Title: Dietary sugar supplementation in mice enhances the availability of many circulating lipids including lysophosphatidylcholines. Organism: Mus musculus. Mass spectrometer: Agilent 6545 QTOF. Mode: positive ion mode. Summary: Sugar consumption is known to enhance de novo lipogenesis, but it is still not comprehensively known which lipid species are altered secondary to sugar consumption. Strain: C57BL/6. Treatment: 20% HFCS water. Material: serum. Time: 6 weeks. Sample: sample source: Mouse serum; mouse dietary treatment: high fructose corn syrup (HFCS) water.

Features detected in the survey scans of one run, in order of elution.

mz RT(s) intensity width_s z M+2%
874.6 1187 3.6e2 2 - -
445.4 1188 1.1e3 6 - -
577.5 1188 9.0e2 6 - -
822.6 1188 5.7e2 6 - -
741.5 1189 7.5e2 7 1 -
430.4 1189 4.1e2 4 - -
429.4 1189 3.8e2 8 - -
633.5 1189 1.2e3 5 1 -
1212.0 1189 4.9e2 3 1 -
313.3 1190 5.3e2 7 - -
667.5 1190 4.4e2 7 - -
446.4 1190 3.7e2 3 - -
578.5 1191 4.4e2 4 - -
529.5 1191 4.1e2 6 - -
686.2 1192 4.6e2 5 - -
159.0 1193 4.0e2 4 - -
684.2 1194 9.6e2 4 1 -
620.6 1194 7.2e2 6 1 -
283.3 1194 5.9e2 7 - -
711.5 1194 5.9e2 6 - -
1264.1 1194 5.4e2 3 - -
339.3 1195 2.6e3 6 - -
659.5 1195 2.4e3 5 1 18
604.5 1195 7.5e2 9 - -
728.5 1195 4.4e2 5 - -
533.5 1195 4.0e2 2 - -
603.5 1196 1.8e3 5 - -
340.3 1196 6.3e2 6 - -
220.9 1197 3.6e2 10 - -
664.5 1197 3.6e2 15 - -
616.6 1197 4.5e2 6 - -
288.9 1198 4.6e2 9 - -
150.1 1199 8.8e2 5 - -
572.4 1199 7.9e2 11 - -
594.6 1199 6.2e2 7 - -
599.4 1199 5.3e2 6 - -
642.6 1199 4.6e2 16 - -
478.4 1199 4.5e2 3 - -
801.7 1199 5.1e2 9 - -
590.5 1199 4.2e2 4 - -
